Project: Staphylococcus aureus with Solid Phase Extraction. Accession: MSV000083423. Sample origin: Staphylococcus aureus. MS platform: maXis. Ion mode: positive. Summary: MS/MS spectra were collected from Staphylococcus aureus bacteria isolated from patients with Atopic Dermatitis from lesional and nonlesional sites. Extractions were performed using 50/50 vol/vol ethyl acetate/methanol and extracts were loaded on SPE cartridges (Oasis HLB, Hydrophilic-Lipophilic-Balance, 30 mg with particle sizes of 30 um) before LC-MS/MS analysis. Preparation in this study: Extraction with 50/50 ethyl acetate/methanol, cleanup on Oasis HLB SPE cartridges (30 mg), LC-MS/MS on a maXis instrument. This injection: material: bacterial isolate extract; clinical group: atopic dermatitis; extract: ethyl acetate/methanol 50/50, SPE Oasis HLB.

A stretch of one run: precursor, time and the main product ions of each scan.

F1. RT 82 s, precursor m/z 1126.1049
118.068 37
159.091 46
187.937 40
188.068 872
189.073 247
205.097 999
206.059 37
206.096 276
249.052 37
259.948 42
284.044 38
298.107 57
303.052 59
409.950 43
453.935 58
543.972 33
566.944 38
616.772 20
628.036 30
677.982 29
747.122 48
921.773 36
921.916 50
921.947 55
922.009 320
922.974 96
923.010 172
924.018 44

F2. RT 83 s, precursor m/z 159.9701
123.119 203
141.958 781
142.062 999
142.083 983

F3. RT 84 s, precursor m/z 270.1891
119.081 158
156.083 193
183.146 45
195.961 214
211.147 203
229.207 210
253.157 138
253.249 172
255.262 200
270.188 999

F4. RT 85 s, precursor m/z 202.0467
87.032 58
143.993 38
179.980 49
183.102 35
188.070 61
202.046 999

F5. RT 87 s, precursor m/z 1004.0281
83.017 118
359.977 108
406.945 115
522.939 68
540.775 47
579.768 87
680.842 68
772.772 96
808.122 56
813.627 61
943.860 87
943.985 999
944.995 324
946.002 103

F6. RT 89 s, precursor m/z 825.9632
136.029 65
177.873 44
245.883 62
254.891 119
263.905 107
265.890 91
283.118 65
313.950 68
337.902 58
338.911 104
339.857 57
347.893 75
375.928 45
376.910 47
411.948 68
429.897 71
467.925 97
469.929 65
471.904 80
579.840 54
581.936 39
601.945 54
622.020 227
693.944 232
694.950 58
695.946 52
790.017 60
825.967 999

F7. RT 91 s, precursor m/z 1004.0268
266.085 38
270.180 111
283.088 57
308.774 46
397.990 108
565.698 100
625.859 67
661.010 47
691.755 78
862.968 63
908.842 93
923.209 35
933.671 90
943.825 59
943.990 999
944.094 24
945.006 70
953.052 27

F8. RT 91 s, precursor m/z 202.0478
155.077 146
155.970 69
156.044 77
165.123 72
171.002 97
185.030 69
202.049 999

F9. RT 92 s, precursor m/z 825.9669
201.997 101
212.911 121
243.903 123
245.896 88
245.935 86
246.927 276
266.882 90
308.021 95
319.931 190
335.887 144
335.912 179
337.881 99
357.902 134
358.905 93
435.958 75
449.915 95
525.109 95
529.203 144
532.152 131
581.936 134
582.917 95
583.943 114
622.017 80
643.970 80
693.945 187
769.959 67
822.030 65
825.955 999

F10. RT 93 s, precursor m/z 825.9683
229.913 79
245.903 66
246.889 120
254.968 66
263.901 137
265.897 143
317.958 75
335.904 93
428.028 75
428.993 110
451.924 129
459.948 104
468.897 110
471.909 112
543.974 77
573.039 104
581.917 116
583.826 123
592.121 66
616.934 83
622.010 66
669.990 73
693.945 177
694.116 77
694.955 85
695.948 73
823.009 89
825.969 999

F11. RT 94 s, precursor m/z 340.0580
220.006 166
238.043 376
251.054 252
257.322 128
272.991 226
304.891 188
331.219 226
340.057 999

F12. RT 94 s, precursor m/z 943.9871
283.106 103
326.199 67
334.922 66
365.070 83
396.043 135
557.057 70
662.820 36
663.064 52
669.638 38
923.001 44
943.987 999

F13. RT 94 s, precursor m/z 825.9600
175.988 156
207.956 109
228.903 112
232.922 117
245.892 154
247.933 137
263.906 137
265.005 128
292.942 117
315.889 167
317.918 128
335.899 106
337.899 114
351.053 112
357.904 170
358.899 103
399.898 120
453.965 106
466.966 142
472.893 109
487.932 134
539.915 206
581.930 279
621.956 134
768.237 137
821.994 145
823.016 109
825.960 999

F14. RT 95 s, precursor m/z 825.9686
185.946 115
230.916 92
245.887 69
247.887 101
247.928 102
248.888 62
254.930 74
263.903 111
337.896 192
339.908 92
375.016 111
378.889 136
391.965 118
433.945 49
449.919 78
451.882 71
461.952 51
467.939 62
469.899 90
470.936 49
472.896 60
485.176 64
581.931 111
693.948 157
695.953 62
711.947 55
711.980 74
825.976 999

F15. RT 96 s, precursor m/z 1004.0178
83.022 137
512.431 78
527.776 80
547.784 85
583.339 88
602.023 80
602.752 102
619.244 62
733.081 57
789.978 47
869.161 104
893.283 71
929.585 38
943.898 36
943.992 999
945.017 308
945.965 92
946.028 104
952.573 57
956.827 80
962.856 45

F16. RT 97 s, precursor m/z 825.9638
177.059 78
209.116 92
245.892 358
258.933 57
263.900 76
312.816 92
320.908 43
348.962 76
378.900 58
431.945 87
444.825 49
452.928 53
468.934 61
469.152 58
489.915 55
522.995 49
544.944 86
581.921 84
582.943 60
583.797 47
611.195 63
693.936 44
695.960 70
769.850 58
779.353 58
789.314 47
823.001 70
825.972 999

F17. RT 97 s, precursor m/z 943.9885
173.067 90
296.107 68
377.897 49
378.954 72
404.959 64
521.897 57
545.956 79
661.008 64
677.946 71
699.602 55
705.958 74
753.791 57
769.363 57
867.684 25
943.993 999

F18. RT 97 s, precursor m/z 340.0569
209.065 699
221.098 799
293.900 999
311.204 633
317.074 516
338.269 500

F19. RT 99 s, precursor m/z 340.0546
167.135 95
173.147 41
197.047 106
281.239 83
283.104 132
285.252 41
313.206 98
317.183 95
340.056 999

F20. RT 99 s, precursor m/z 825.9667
245.885 187
247.890 125
250.914 134
266.888 121
267.906 168
287.903 115
339.893 121
349.031 174
421.201 115
429.900 128
438.084 149
453.944 112
457.971 128
467.933 218
503.954 137
557.037 140
561.866 152
561.912 168
581.926 168
582.883 128
583.925 193
622.005 162
659.773 118
693.945 255
695.946 125
749.122 140
805.948 115
825.962 999

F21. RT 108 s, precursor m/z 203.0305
187.128 999
197.017 722

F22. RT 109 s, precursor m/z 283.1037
97.104 508
125.129 474
129.091 333
138.841 466
158.130 375
167.142 466
177.164 999
185.149 408
195.179 416
199.176 441
218.116 491
219.110 250
223.158 375
227.196 283
245.209 283
247.244 658
248.243 441
263.236 358
265.255 524
281.249 333

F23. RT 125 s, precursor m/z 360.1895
116.073 137
134.042 67
187.122 37
212.144 78
217.130 488
217.239 30
218.133 227
229.126 45
237.082 52
237.119 58
245.083 104
245.126 662
246.138 121
263.138 447
285.068 63
299.162 88
301.138 58
302.129 76
303.040 58
319.142 75
337.103 61
358.175 63
360.185 999

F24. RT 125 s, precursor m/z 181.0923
97.971 173
121.071 219
141.955 133
159.972 185
181.093 999

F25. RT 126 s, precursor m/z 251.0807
86.094 999
149.057 710
176.901 253
204.123 758

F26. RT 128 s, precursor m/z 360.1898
107.065 83
110.060 59
116.070 291
167.112 58
217.111 47
217.136 399
218.142 45
219.054 28
223.146 47
242.124 24
244.766 25
244.819 36
245.126 563
246.082 47
246.133 82
247.145 38
263.047 58
263.135 236
264.140 207
270.177 49
278.986 35
284.924 43
299.056 54
339.219 55
355.814 57
357.189 44
358.099 92
360.185 999

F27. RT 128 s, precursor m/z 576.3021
138.063 52
165.079 52
199.115 51
207.123 65
217.117 279
218.131 50
235.115 283
237.123 50
249.062 46
249.097 71
250.104 65
254.112 46
266.122 487
267.127 47
294.180 50
300.144 78
314.168 999
315.170 160
317.165 46
327.154 45
328.142 72
335.183 64
363.175 98
391.174 63
500.233 66
517.279 61
529.309 47
576.296 184

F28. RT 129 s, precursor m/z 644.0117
251.078 840
255.151 319
273.098 550
275.081 304
289.049 593
413.265 738
443.178 927
521.201 492
535.067 304
598.784 999
601.220 232
621.957 333

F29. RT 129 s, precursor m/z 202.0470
163.030 87
184.976 117
185.016 55
202.049 999

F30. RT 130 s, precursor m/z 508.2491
110.070 72
111.068 59
129.055 115
164.078 68
171.158 54
181.058 76
181.099 50
209.114 90
224.163 54
225.133 54
227.090 53
227.116 197
235.113 50
237.088 58
243.025 77
251.079 55
255.156 50
263.179 55
277.210 50
279.167 100
285.026 70
292.173 73
357.192 57
357.218 71
391.216 91
419.210 79
420.201 85
508.246 999

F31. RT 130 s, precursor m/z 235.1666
179.109 207
180.112 69
188.006 110
195.097 86
235.167 999

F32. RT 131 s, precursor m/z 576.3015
183.145 79
191.078 74
217.115 540
235.118 439
237.120 94
249.093 144
259.151 78
266.123 488
267.126 91
276.107 159
296.157 73
314.076 75
314.168 999
315.169 187
363.173 357
363.685 77
364.178 167
391.165 142
403.153 100
405.732 77
437.204 105
461.235 74
483.231 89
500.233 166
517.271 78
545.323 78
573.287 97
576.304 400

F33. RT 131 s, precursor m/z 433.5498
101.069 924
183.146 341
191.125 341
217.120 999
218.111 341
220.117 266
221.098 999
228.102 261
235.117 417
248.114 587
252.091 261
266.123 567
267.134 266
270.143 361
276.110 306
285.102 753
296.164 552
297.115 412
297.170 266
303.072 271
314.176 678
315.174 397
330.173 387
332.129 346
350.139 261
356.146 271
413.162 859
414.171 763

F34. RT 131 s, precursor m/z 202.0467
161.089 66
162.924 41
202.048 999

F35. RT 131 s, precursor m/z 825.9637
232.914 80
243.896 80
254.934 95
259.931 108
263.052 62
266.883 78
271.929 135
309.942 89
338.888 77
348.807 75
363.178 100
377.918 65
457.974 66
469.914 115
471.926 105
524.237 82
545.952 68
557.726 78
561.923 77
579.969 59
581.928 75
582.913 72
583.939 78
691.015 82
693.961 177
694.922 77
698.111 63
825.962 999

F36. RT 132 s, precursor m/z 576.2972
101.072 190
110.045 89
110.070 155
121.047 95
165.080 75
207.134 114
217.117 999
235.117 208
244.116 75
246.124 145
249.094 161
253.066 97
266.123 421
267.122 81
296.153 115
304.162 84
306.144 98
314.169 456
363.174 256
377.189 78
406.234 89
428.213 97
496.316 92
501.242 80
524.301 137
558.075 78
565.263 89
573.332 145

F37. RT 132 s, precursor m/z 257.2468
84.090 426
89.062 508
95.089 565
103.076 999
155.148 401
173.151 270
187.135 409
198.055 328
199.090 221
203.079 467
237.222 401
241.141 344
255.265 270

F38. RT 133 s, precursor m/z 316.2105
102.082 175
113.060 33
130.061 94
142.953 71
148.059 125
170.074 117
171.076 99
183.100 130
187.110 153
199.150 81
203.025 122
226.114 140
235.101 158
238.042 117
244.129 155
273.205 92
273.227 165
279.119 150
282.098 97
291.083 104
296.191 92
310.208 84
314.226 142
316.211 999

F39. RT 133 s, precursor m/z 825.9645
175.973 72
228.878 52
229.922 76
245.891 62
251.072 49
263.902 52
284.887 63
293.930 60
319.935 65
322.928 58
337.903 51
342.883 58
447.882 59
456.943 58
469.884 77
555.028 66
558.037 49
559.143 56
559.930 72
579.897 53
581.925 126
583.905 104
609.249 73
625.305 52
647.288 55
654.991 73
713.941 53
825.965 999

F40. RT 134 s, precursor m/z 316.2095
102.050 73
102.091 223
103.096 47
123.116 93
134.941 68
150.046 52
153.068 91
167.120 65
169.092 77
173.125 47
184.164 74
185.175 57
201.136 85
211.994 77
214.033 90
215.000 48
217.195 78
235.100 23
240.126 22
274.217 52
287.002 30
299.250 67
316.211 999

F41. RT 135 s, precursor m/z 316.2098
84.045 44
102.051 19
102.091 188
103.095 40
110.072 49
123.113 113
142.096 48
144.099 42
173.124 28
181.094 29
184.107 43
200.113 35
201.129 36
225.152 30
254.143 47
301.169 50
314.207 43
316.210 999

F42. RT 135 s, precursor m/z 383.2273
101.070 232
110.072 999
183.079 239
199.112 518
202.108 312
210.106 186
211.146 186
215.139 614
217.118 717
219.103 209
227.048 246
228.897 189
237.124 259
248.121 292
249.091 405
252.135 262
259.158 176
266.126 793
268.159 332
278.099 216
286.171 415
296.162 620
297.160 259
301.154 272
314.167 627
327.160 209
345.165 232
363.168 415

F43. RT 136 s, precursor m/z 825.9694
245.888 94
247.930 100
263.890 79
266.878 123
276.904 77
293.886 83
299.924 89
318.067 81
329.928 83
337.884 140
337.946 81
341.150 77
357.902 77
358.891 164
359.891 98
432.187 87
447.918 119
472.910 87
490.074 94
499.922 135
545.057 104
581.935 219
643.978 115
647.252 75
703.915 94
822.008 106
824.006 77
825.967 999

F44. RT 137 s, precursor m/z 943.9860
251.077 224
280.101 93
404.154 131
420.981 162
483.122 103
562.974 50
576.057 202
584.166 96
603.308 100
611.316 115
622.363 109
657.906 81
707.288 143
825.315 128
848.150 205
883.926 81
902.007 81
922.018 128
943.993 999

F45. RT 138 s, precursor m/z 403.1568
166.070 88
200.149 34
205.132 41
213.116 88
226.152 57
233.133 63
233.960 53
244.147 60
253.126 51
257.126 74
263.127 55
286.196 44
301.088 71
312.995 55
357.080 65
363.181 51
403.154 999

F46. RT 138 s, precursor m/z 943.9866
256.140 159
259.101 159
337.202 96
338.980 101
343.138 137
381.182 140
397.201 154
421.940 65
428.877 34
485.973 118
492.126 77
494.050 94
495.504 72
560.268 60
583.308 178
598.092 70
626.773 132
632.332 128
698.467 108
712.312 91
771.847 96
789.945 104
804.330 75
819.225 58
943.991 999

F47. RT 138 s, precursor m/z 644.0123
206.079 295
217.116 930
226.139 184
235.120 295
248.114 212
252.136 203
269.105 479
314.167 999
318.820 345
345.179 212
363.187 216
374.151 198
374.799 212
379.169 216
388.197 189
397.164 414
397.198 345
405.716 309
427.221 378
512.147 212
592.037 189
596.562 345
597.301 267
599.985 221
622.022 230
633.293 295
642.341 599
644.008 686

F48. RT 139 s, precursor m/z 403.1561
101.071 113
117.879 38
209.145 110
215.136 96
233.099 77
255.162 88
259.058 48
268.197 58
292.037 131
363.118 98
363.184 81
369.035 56
370.128 75
403.159 999

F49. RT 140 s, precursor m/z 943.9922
195.002 158
227.132 102
266.122 126
400.107 170
533.739 182
630.345 97
637.148 131
639.251 70
643.987 73
660.057 97
690.239 122
759.334 70
801.317 134
864.780 70
891.236 56
943.985 999

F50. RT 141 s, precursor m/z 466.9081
101.073 56
102.054 57
110.069 107
149.027 69
166.052 999
171.116 80
181.082 62
183.114 59
191.131 58
207.120 74
208.111 72
235.114 138
244.118 65
249.094 245
252.135 132
265.123 236
266.125 185
267.121 84
278.152 70
279.144 94
296.157 84
312.127 65
323.210 58
351.196 87
363.175 94
364.183 57
421.122 79
462.872 67

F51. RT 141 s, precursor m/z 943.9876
200.041 161
225.131 180
321.239 186
484.266 116
523.068 74
541.819 141
549.177 84
560.279 84
563.986 77
590.216 112
637.214 61
645.004 122
652.258 112
660.687 109
678.808 196
707.262 106
714.252 141
787.806 112
797.967 209
822.263 116
943.991 999
